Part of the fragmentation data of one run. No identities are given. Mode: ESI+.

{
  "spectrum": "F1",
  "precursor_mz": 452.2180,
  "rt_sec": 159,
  "mz_values": [452.2200,394.2129,393.2111],
  "intensity_values": [1.00,0.10,0.51]
}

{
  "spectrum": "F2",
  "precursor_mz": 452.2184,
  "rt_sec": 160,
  "mz_values": [452.2195,450.2180,450.0754,435.1342,395.2137,394.2138,393.2100,349.1900,264.0699,259.1052,253.7188,241.0937,120.0825,101.0674],
  "intensity_values": [1.00,0.04,0.04,0.03,0.03,0.17,0.57,0.06,0.04,0.03,0.03,0.03,0.03,0.03]
}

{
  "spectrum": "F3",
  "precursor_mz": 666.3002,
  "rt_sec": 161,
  "mz_values": [585.2928,575.5282,571.3442,571.3111,570.3178,569.3127,568.3075,551.3011,503.3109,494.9484,470.1884,345.1045,255.0672,86.0962],
  "intensity_values": [0.04,0.04,0.03,0.03,0.27,1.00,0.03,0.04,0.04,0.03,0.03,0.03,0.03,0.03]
}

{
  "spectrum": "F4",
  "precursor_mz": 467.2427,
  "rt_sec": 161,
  "mz_values": [467.2453,465.3006,465.1967,457.7518,407.1893,302.1718,291.1354,277.0697,235.0712,220.0692,213.0938,209.0556,187.1111,129.1103],
  "intensity_values": [1.00,0.02,0.45,0.03,0.06,0.02,0.03,0.03,0.02,0.02,0.05,0.02,0.03,0.02]
}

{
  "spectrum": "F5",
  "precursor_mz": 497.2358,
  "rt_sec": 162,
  "mz_values": [497.2361,495.2416,495.1524,486.2701,484.9649,407.1882,277.0913,249.1146,201.1207,182.0630],
  "intensity_values": [1.00,0.12,0.01,0.01,0.01,0.01,0.01,0.01,0.01,0.01]
}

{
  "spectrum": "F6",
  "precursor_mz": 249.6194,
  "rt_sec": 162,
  "mz_values": [233.0700,227.1049,218.0977,207.0543,205.0918,196.0863,189.0445,183.0801,181.0384,174.0728,163.0279,161.0652,152.0614,145.0168],
  "intensity_values": [0.30,1.00,0.04,0.41,0.40,0.12,0.25,0.21,0.08,0.12,0.14,0.30,0.06,0.13]
}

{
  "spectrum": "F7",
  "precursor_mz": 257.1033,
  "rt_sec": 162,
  "mz_values": [257.1039,249.0397,235.0937,205.0165,204.0730,182.0585,160.9900,160.0474,148.0388,147.0375,146.0366,138.0322,116.9637,89.0605],
  "intensity_values": [1.00,0.26,0.08,0.25,0.12,0.32,0.09,0.30,0.13,0.48,0.09,0.27,0.08,0.10]
}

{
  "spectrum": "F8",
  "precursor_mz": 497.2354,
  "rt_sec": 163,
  "mz_values": [497.2370,495.2389,494.7878,481.1506,437.2371,419.2366,415.0128,391.6916,363.1781,276.7275,275.1078,236.1137,215.1327],
  "intensity_values": [1.00,0.09,0.01,0.01,0.01,0.01,0.01,0.01,0.01,0.01,0.01,0.01,0.01]
}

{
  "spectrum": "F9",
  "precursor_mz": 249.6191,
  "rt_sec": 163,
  "mz_values": [233.0707,227.1045,225.0642,207.0542,205.0923,196.0855,189.0436,183.0780,181.0372,174.0744,163.0285,161.0657,145.0172,139.0523],
  "intensity_values": [0.29,1.00,0.04,0.28,0.30,0.06,0.30,0.27,0.07,0.04,0.14,0.19,0.13,0.12]
}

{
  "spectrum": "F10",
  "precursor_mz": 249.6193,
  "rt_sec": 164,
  "mz_values": [233.0708,227.1048,218.0992,207.0546,205.0907,196.0875,189.0435,183.0793,181.0385,174.0726,163.0282,161.0656,145.0168,139.0516],
  "intensity_values": [0.51,1.00,0.11,0.49,0.49,0.14,0.22,0.44,0.10,0.20,0.25,0.39,0.10,0.19]
}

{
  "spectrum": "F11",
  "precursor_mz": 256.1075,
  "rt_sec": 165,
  "mz_values": [256.1069,233.0700,227.1043,206.0917,205.0912,205.0127,204.0719,196.0826,183.0787,178.9956,174.0732,161.0655,147.0363,138.0307],
  "intensity_values": [1.00,0.07,0.10,0.07,0.15,0.07,0.06,0.09,0.16,0.07,0.11,0.19,0.08,0.07]
}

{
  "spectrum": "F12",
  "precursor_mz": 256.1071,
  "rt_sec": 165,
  "mz_values": [256.1075,251.0880,239.1497,234.0907,227.1083,207.0563,205.0915,189.0415,183.0804,181.0608,174.0723,161.0660,147.0376,139.0544],
  "intensity_values": [1.00,0.14,0.12,0.11,0.11,0.10,0.20,0.13,0.35,0.17,0.10,0.24,0.25,0.20]
}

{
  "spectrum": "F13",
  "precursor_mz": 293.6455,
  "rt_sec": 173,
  "mz_values": [277.0962,271.1319,251.0811,249.1195,233.0711,218.0994,207.0545,196.0849,189.0448,183.0792,174.0722,163.0296,161.0662,145.0165],
  "intensity_values": [0.53,1.00,0.45,0.43,0.57,0.19,0.56,0.24,0.50,0.19,0.20,0.24,0.21,0.36]
}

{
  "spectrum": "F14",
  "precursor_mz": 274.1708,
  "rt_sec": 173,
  "mz_values": [221.1432,177.1128,168.1077,155.1013,151.0999,146.0940,134.0896,133.0867,124.0807,111.0768,107.0700,102.0677,89.0606,80.0556],
  "intensity_values": [0.05,0.20,0.03,0.13,0.05,0.08,0.05,1.00,0.29,0.06,0.04,0.27,0.93,0.29]
}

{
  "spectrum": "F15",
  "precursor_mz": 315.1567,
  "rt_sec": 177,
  "mz_values": [315.1568,293.1436,277.0958,271.1286,262.1238,251.0800,240.1139,233.0689,218.0999,207.0540,189.0451,163.0287,161.0666,145.0181],
  "intensity_values": [1.00,0.12,0.05,0.03,0.02,0.06,0.03,0.05,0.03,0.06,0.03,0.03,0.03,0.03]
}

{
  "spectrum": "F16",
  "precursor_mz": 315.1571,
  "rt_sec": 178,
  "mz_values": [315.1572,293.1440,277.0946,271.1299,251.0808,240.1111,233.0700,227.1086,218.0983,207.0548,196.0872,189.0439,163.0285,145.0165],
  "intensity_values": [1.00,0.10,0.06,0.03,0.05,0.03,0.05,0.02,0.02,0.06,0.03,0.04,0.03,0.03]
}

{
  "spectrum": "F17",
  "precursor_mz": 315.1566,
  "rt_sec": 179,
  "mz_values": [315.1569,293.1438,277.0977,271.1311,251.0795,233.0692,218.0979,207.0525,196.0876,189.0437,183.0791,174.0728,145.0162,89.0595],
  "intensity_values": [1.00,0.11,0.05,0.04,0.05,0.06,0.03,0.05,0.04,0.02,0.02,0.02,0.02,0.03]
}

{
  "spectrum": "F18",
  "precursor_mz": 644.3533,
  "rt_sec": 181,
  "mz_values": [644.3558,642.3752,642.3041,641.4074,641.2986,585.2924,584.3043,583.2935,525.2783,337.1606,247.1081,199.1115,185.0579,133.0839],
  "intensity_values": [1.00,0.03,0.49,0.03,0.99,0.03,0.06,0.12,0.03,0.03,0.03,0.03,0.03,0.04]
}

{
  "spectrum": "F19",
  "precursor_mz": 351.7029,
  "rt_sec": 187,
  "mz_values": [331.1724,309.1893,283.1739,221.1423,210.1187,188.1048,178.1152,177.1126,166.0917,144.0775,133.0857,122.0648,89.0600,87.0457],
  "intensity_values": [0.04,0.04,0.04,0.07,0.13,0.21,0.04,0.25,0.55,0.62,0.54,0.04,1.00,0.04]
}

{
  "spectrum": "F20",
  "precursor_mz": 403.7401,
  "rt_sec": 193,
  "mz_values": [396.2321,395.7307,395.2274,384.2386,254.1417,232.1293,221.1392,210.1159,188.1036,177.1118,166.0908,144.0776,133.0855,89.0602],
  "intensity_values": [0.10,0.19,0.59,0.11,0.12,0.22,0.16,0.33,0.41,0.33,0.39,0.30,0.74,1.00]
}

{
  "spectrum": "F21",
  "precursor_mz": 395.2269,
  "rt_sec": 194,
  "mz_values": [395.2301,393.2122,243.1565,221.1386,210.1160,199.1228,188.1043,177.1114,166.0904,155.0992,144.0763,133.0870,89.0606,80.0551],
  "intensity_values": [0.12,0.12,0.08,0.21,0.24,0.09,0.20,0.46,0.44,0.10,0.35,0.75,1.00,0.12]
}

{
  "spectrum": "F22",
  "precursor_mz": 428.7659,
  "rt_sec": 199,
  "mz_values": [221.1386,199.1249,178.1151,177.1130,155.0996,146.0944,134.0908,133.0858,131.0696,124.0811,102.0677,89.0601,87.0450,80.0555],
  "intensity_values": [0.18,0.16,0.06,0.53,0.30,0.13,0.08,0.96,0.06,0.17,0.13,1.00,0.08,0.08]
}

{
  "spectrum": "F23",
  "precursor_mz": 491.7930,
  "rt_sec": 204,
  "mz_values": [483.7795,483.2793,480.8069,254.1433,232.1301,221.1385,210.1132,193.0493,188.1041,177.1135,166.0914,144.0776,133.0856,89.0604],
  "intensity_values": [0.19,0.60,0.25,0.27,0.26,0.16,0.18,0.20,0.33,0.47,0.26,0.18,0.99,1.00]
}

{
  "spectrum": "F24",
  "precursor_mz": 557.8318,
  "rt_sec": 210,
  "mz_values": [557.8336,549.8224,549.3200,547.3467,298.1718,232.1290,221.1393,210.1175,188.1044,177.1130,166.0906,144.0784,133.0862,89.0608],
  "intensity_values": [0.85,0.46,0.71,0.27,0.21,0.21,0.30,0.26,0.25,0.83,0.21,0.37,1.00,0.93]
}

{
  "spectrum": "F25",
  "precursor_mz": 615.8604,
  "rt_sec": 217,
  "mz_values": [613.3431,612.8797,254.1435,232.1315,221.1395,210.1185,188.1028,177.1121,166.0902,144.0804,134.0914,133.0871,89.0601,87.0449],
  "intensity_values": [0.11,0.18,0.15,0.18,0.36,0.16,0.13,0.55,0.13,0.20,0.11,1.00,0.83,0.15]
}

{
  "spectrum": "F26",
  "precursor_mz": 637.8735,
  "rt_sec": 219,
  "mz_values": [637.8713,635.4003,634.8931,265.1635,254.1422,232.1261,221.1363,199.1246,188.1035,177.1121,166.0920,133.0860,89.0607,87.0464],
  "intensity_values": [0.14,0.10,0.12,0.15,0.13,0.16,0.14,0.09,0.24,0.58,0.16,1.00,0.67,0.10]
}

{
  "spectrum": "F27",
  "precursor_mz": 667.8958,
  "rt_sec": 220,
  "mz_values": [667.8975,665.9207,665.4176,659.8866,659.3857,657.4059,656.9117,221.1431,193.0499,188.1059,177.1138,144.0775,133.0850,89.0602],
  "intensity_values": [1.00,0.31,0.47,0.22,0.24,0.13,0.23,0.15,0.17,0.13,0.29,0.18,0.75,0.71]
}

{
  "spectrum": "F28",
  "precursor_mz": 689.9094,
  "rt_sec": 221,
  "mz_values": [689.9095,687.9275,687.4355,687.2982,681.9012,681.4016,679.4180,678.9212,222.1431,221.1419,144.0771,133.0851,131.0743,89.0607],
  "intensity_values": [1.00,0.58,0.50,0.12,0.15,0.20,0.15,0.35,0.15,0.16,0.24,0.55,0.13,0.57]
}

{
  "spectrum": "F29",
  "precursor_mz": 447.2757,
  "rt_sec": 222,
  "mz_values": [445.2134,221.1392,199.1284,177.1137,168.1088,155.0995,146.0970,133.0852,124.0800,102.0680,90.0659,89.0605,87.0451,80.0542],
  "intensity_values": [0.11,0.11,0.18,0.35,0.13,0.26,0.11,0.94,0.20,0.20,0.07,1.00,0.11,0.12]
}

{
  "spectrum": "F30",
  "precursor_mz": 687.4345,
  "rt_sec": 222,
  "mz_values": [687.4297,685.8765,681.9021,681.4021,679.4317,678.9161,331.1884,265.1662,211.1421,188.1066,177.1135,144.0798,133.0857,89.0596],
  "intensity_values": [0.97,0.19,0.23,0.43,0.28,0.29,0.22,0.18,0.25,0.32,0.55,0.20,1.00,0.83]
}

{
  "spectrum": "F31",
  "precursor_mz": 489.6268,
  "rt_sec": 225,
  "mz_values": [276.1559,265.1618,221.1385,188.1042,177.1099,166.0905,155.0980,144.0788,133.0848,102.0690,90.0636,89.0601,87.0450,80.0546],
  "intensity_values": [0.10,0.12,0.14,0.34,0.46,0.14,0.13,0.26,0.51,0.15,0.10,1.00,0.16,0.12]
}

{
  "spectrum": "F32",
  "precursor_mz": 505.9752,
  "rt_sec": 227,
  "mz_values": [265.1664,221.1397,199.1273,188.1049,177.1130,166.0935,155.1003,146.0947,133.0862,124.0813,102.0678,89.0607,87.0451,80.0541],
  "intensity_values": [0.10,0.25,0.17,0.11,0.59,0.09,0.13,0.24,1.00,0.33,0.27,0.80,0.19,0.16]
}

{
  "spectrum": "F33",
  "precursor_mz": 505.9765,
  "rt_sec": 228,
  "mz_values": [265.1643,221.1388,210.1212,199.1244,188.1033,177.1128,155.0993,146.0932,133.0871,124.0805,102.0671,89.0601,87.0453,80.0563],
  "intensity_values": [0.09,0.31,0.10,0.32,0.11,0.70,0.40,0.21,1.00,0.43,0.38,0.88,0.13,0.12]
}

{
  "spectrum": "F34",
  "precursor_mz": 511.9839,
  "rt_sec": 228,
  "mz_values": [265.1663,243.1538,221.1385,210.1219,199.1222,177.1123,155.0983,144.0761,134.0903,133.0875,124.0798,102.0685,89.0598,87.0450],
  "intensity_values": [0.12,0.11,0.29,0.17,0.12,0.62,0.22,0.14,0.14,1.00,0.26,0.25,0.96,0.14]
}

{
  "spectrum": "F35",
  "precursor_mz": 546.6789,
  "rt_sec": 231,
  "mz_values": [298.1731,287.1723,265.1698,254.1416,243.1523,221.1414,177.1124,166.0924,155.1005,144.0757,133.0854,124.0827,102.0697,89.0609],
  "intensity_values": [0.15,0.16,0.19,0.29,0.27,0.58,0.86,0.27,0.16,0.15,0.97,0.42,0.19,1.00]
}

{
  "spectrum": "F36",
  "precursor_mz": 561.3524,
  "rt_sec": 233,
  "mz_values": [309.1967,258.1485,254.1471,221.1377,208.1341,199.1227,177.1121,175.0947,155.0993,133.0856,124.0813,89.0598,87.0451,80.0561],
  "intensity_values": [0.09,0.10,0.12,0.29,0.09,0.10,0.34,0.09,0.12,1.00,0.13,0.83,0.24,0.18]
}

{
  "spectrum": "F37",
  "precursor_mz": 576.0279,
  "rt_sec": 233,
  "mz_values": [285.8503,257.8136,243.1605,221.1403,210.1158,199.1239,188.0999,177.1112,166.0887,146.0937,133.0864,102.0699,89.0605,87.0452],
  "intensity_values": [0.13,0.17,0.14,0.42,0.13,0.43,0.14,0.38,0.19,0.18,1.00,0.13,0.80,0.21]
}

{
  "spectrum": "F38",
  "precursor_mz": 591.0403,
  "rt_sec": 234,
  "mz_values": [588.3531,276.1600,243.1527,221.1384,210.1206,177.1113,166.0933,146.0984,133.0886,131.0736,124.0799,102.0715,89.0600,87.0434],
  "intensity_values": [0.10,0.12,0.16,0.18,0.10,0.57,0.25,0.14,0.33,0.11,0.14,0.12,1.00,0.27]
}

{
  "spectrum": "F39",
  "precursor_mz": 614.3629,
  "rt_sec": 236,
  "mz_values": [287.1758,276.1567,265.1679,221.1371,199.1213,177.1116,166.0906,155.0998,146.0943,144.0744,144.0620,133.0853,102.0687,89.0607],
  "intensity_values": [0.10,0.16,0.27,0.29,0.18,0.68,0.15,0.12,0.11,0.15,0.14,0.74,0.20,1.00]
}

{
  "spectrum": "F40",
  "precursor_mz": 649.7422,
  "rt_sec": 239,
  "mz_values": [582.2764,232.1332,221.1366,210.1092,201.1294,199.1266,183.1886,177.1132,155.0983,135.0647,133.0856,91.0524,89.0600,80.0550],
  "intensity_values": [0.16,0.18,0.29,0.15,0.22,0.17,0.16,0.70,0.24,0.15,1.00,0.17,0.52,0.23]
}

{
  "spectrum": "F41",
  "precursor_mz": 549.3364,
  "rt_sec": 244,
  "mz_values": [287.1791,265.1686,243.1506,221.1385,210.1197,199.1294,188.1092,177.1091,168.1094,166.0843,133.0855,124.0811,89.0609,87.0432],
  "intensity_values": [0.14,0.15,0.28,0.26,0.20,0.16,0.21,0.62,0.14,0.16,1.00,0.18,0.94,0.17]
}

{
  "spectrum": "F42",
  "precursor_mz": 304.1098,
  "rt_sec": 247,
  "mz_values": [304.1088,276.1043,269.2139,269.1054,259.1411,247.1488,212.1996,207.0276,195.0505,186.1337,182.0892,147.0755,142.0520,113.0544],
  "intensity_values": [1.00,0.04,0.05,0.04,0.04,0.04,0.04,0.04,0.04,0.05,0.05,0.04,0.06,0.04]
}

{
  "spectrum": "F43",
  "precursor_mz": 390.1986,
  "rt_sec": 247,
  "mz_values": [323.1451,322.1302,295.2722,217.1945,217.0708,212.1643,211.1421,194.0760,193.0700,187.0258,185.9910,160.0710,139.0777,130.0676],
  "intensity_values": [0.22,1.00,0.14,0.14,0.18,0.15,0.17,0.19,0.86,0.19,0.17,0.15,0.24,0.37]
}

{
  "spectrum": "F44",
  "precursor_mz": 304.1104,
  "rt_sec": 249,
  "mz_values": [304.1078,281.9475,277.1051,273.0423,242.2989,235.0462,210.0988,164.1034,163.0629,153.0156,129.0697,125.9641,121.1025,93.0692],
  "intensity_values": [1.00,0.09,0.10,0.09,0.09,0.09,0.08,0.08,0.08,0.09,0.09,0.10,0.18,0.09]
}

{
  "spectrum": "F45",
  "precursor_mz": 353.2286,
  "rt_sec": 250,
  "mz_values": [353.2311,351.2130,351.1801,334.3901,334.1458,317.1701,305.1081,279.1050,223.1123,214.0541,185.0272,177.1128,171.0130,109.0990],
  "intensity_values": [1.00,0.10,0.10,0.13,0.08,0.08,0.09,0.08,0.09,0.09,0.09,0.15,0.17,0.08]
}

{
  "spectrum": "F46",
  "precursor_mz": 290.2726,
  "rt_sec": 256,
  "mz_values": [286.8849,273.1917,259.2089,245.1326,237.1808,229.2403,228.2323,214.0811,202.2156,190.1615,172.0774,163.1538,143.0944,123.1215],
  "intensity_values": [0.18,0.18,0.17,0.15,0.15,0.16,1.00,0.17,0.26,0.17,0.19,0.17,0.19,0.15]
}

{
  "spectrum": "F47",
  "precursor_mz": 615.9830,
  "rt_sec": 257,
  "mz_values": [613.3439,613.2930,540.0096,307.1734,289.9419,266.1721,265.1646,246.9182,221.1358,177.1125,133.0856,124.0808,89.0611,87.0457],
  "intensity_values": [0.31,0.25,0.29,0.25,0.29,0.31,0.31,0.34,0.33,0.71,1.00,0.53,0.99,0.30]
}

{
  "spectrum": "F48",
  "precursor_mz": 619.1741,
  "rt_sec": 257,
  "mz_values": [558.0192,540.0054,477.9897,475.9917,455.9872,413.9787,393.9695,351.9591,331.9541,309.9510,289.9436,269.9377,246.9194,245.9364],
  "intensity_values": [0.30,1.00,0.30,0.35,0.18,0.25,0.24,0.21,0.27,0.17,0.22,0.17,0.20,0.33]
}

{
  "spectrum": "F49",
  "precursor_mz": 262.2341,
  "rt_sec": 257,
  "mz_values": [262.2381,214.2183,209.2409,205.0538,133.1039,131.0458,122.0835,84.0831],
  "intensity_values": [1.00,0.17,0.07,0.08,0.05,0.03,0.05,0.06]
}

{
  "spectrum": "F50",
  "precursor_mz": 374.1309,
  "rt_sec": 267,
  "mz_values": [374.1285,358.0950,357.0997,344.0864,343.0837,340.0957,330.1104,329.0940,315.0854,299.0545,268.0721,187.0342,170.0963,165.0518],
  "intensity_values": [1.00,0.16,0.16,0.24,0.98,0.24,0.15,0.18,0.36,0.17,0.20,0.15,0.15,0.17]
}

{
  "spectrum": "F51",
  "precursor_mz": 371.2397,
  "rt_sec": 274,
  "mz_values": [371.2384,369.1998,354.2355,327.0672,315.1565,309.1624,277.8719,267.1713,254.9238,202.0883,176.1477,173.0984,151.1171,137.1320],
  "intensity_values": [1.00,0.12,0.08,0.13,0.06,0.06,0.06,0.08,0.06,0.08,0.07,0.06,0.07,0.06]
}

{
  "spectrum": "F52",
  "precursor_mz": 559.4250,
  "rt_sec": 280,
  "mz_values": [559.4203,542.3969,541.3992,496.2974,493.5119,350.1042,291.2166,275.1760,233.1811,175.1306,144.0775,135.1006,117.0927,89.0593],
  "intensity_values": [0.52,0.27,0.47,0.19,0.17,0.17,0.29,0.19,0.36,0.19,0.19,0.22,1.00,0.30]
}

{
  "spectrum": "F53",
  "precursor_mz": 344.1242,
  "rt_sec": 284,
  "mz_values": [344.1245,329.1103,328.0977,327.2010,327.0879,317.1833,314.0804,313.0742,312.1034,311.0619,299.0860,289.1105,282.0893,240.2320],
  "intensity_values": [0.60,0.27,0.20,0.21,0.24,0.19,0.27,0.73,0.25,0.22,0.22,0.19,0.93,1.00]
}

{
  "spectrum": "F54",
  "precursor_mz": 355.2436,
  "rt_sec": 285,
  "mz_values": [355.2447,338.2541,337.1833,332.6759,295.0763,278.2532,255.1367,247.9856,227.0804,177.0974,167.1027,161.0912,125.0546,84.0903],
  "intensity_values": [1.00,0.07,0.07,0.04,0.04,0.14,0.04,0.03,0.03,0.03,0.03,0.03,0.03,0.04]
}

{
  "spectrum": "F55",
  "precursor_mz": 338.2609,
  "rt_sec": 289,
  "mz_values": [336.2216,321.2253,292.2238,278.2513,272.1344,208.2007,175.1141,172.1411,171.1379,157.0403,153.0236,142.9916,135.0453,127.1110],
  "intensity_values": [0.08,0.09,0.07,0.07,0.09,0.07,0.08,0.19,1.00,0.09,0.07,0.09,0.10,0.14]
}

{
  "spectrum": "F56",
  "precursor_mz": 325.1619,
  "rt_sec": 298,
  "mz_values": [325.1597,323.1769,284.8797,272.1640,265.1394,226.0698,199.0456,183.1025,177.0232,152.1571,124.1243,123.1179,98.9855,81.0705],
  "intensity_values": [1.00,0.13,0.05,0.04,0.13,0.05,0.04,0.04,0.04,0.05,0.11,0.19,0.04,0.11]
}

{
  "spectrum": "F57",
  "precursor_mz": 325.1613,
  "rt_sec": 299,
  "mz_values": [325.1607,323.1838,323.1558,265.1425,263.1651,243.1558,235.1147,147.0375,141.1257,124.1229,123.1145,112.9974,96.0543,81.0684],
  "intensity_values": [1.00,0.16,0.05,0.17,0.04,0.09,0.04,0.04,0.04,0.04,0.17,0.04,0.04,0.06]
}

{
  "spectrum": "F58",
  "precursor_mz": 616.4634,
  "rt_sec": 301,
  "mz_values": [616.4689,540.0046,475.9940,331.9516,329.9559,311.9504,289.9419,274.9303,247.9380,246.9231,243.9410,212.9167,175.1352,171.1382],
  "intensity_values": [1.00,0.79,0.52,0.52,0.51,0.57,0.79,0.52,0.75,0.72,0.74,0.92,0.49,0.69]
}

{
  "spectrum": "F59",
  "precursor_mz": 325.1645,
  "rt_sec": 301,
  "mz_values": [325.1608,323.1840,312.8156,283.2361,265.1361,263.1602,223.1276,223.0153,187.1480,167.0121,163.1466,123.1159,121.1004,81.0721],
  "intensity_values": [1.00,0.57,0.11,0.08,0.14,0.27,0.09,0.09,0.11,0.08,0.17,0.26,0.08,0.13]
}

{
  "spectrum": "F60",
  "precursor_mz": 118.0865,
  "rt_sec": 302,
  "mz_values": [118.0868,117.1122,117.0726],
  "intensity_values": [1.00,0.06,0.11]
}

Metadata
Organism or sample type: Homo sapiens
Mass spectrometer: maXis
Study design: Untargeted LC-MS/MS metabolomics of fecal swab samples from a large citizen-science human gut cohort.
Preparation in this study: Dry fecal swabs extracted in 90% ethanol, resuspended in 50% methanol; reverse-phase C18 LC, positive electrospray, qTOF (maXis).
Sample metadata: material: feces; extract: 90% ethanol, resuspended in 50% methanol; clinical group: healthy
Data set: AmericanGut3K dataset
Repository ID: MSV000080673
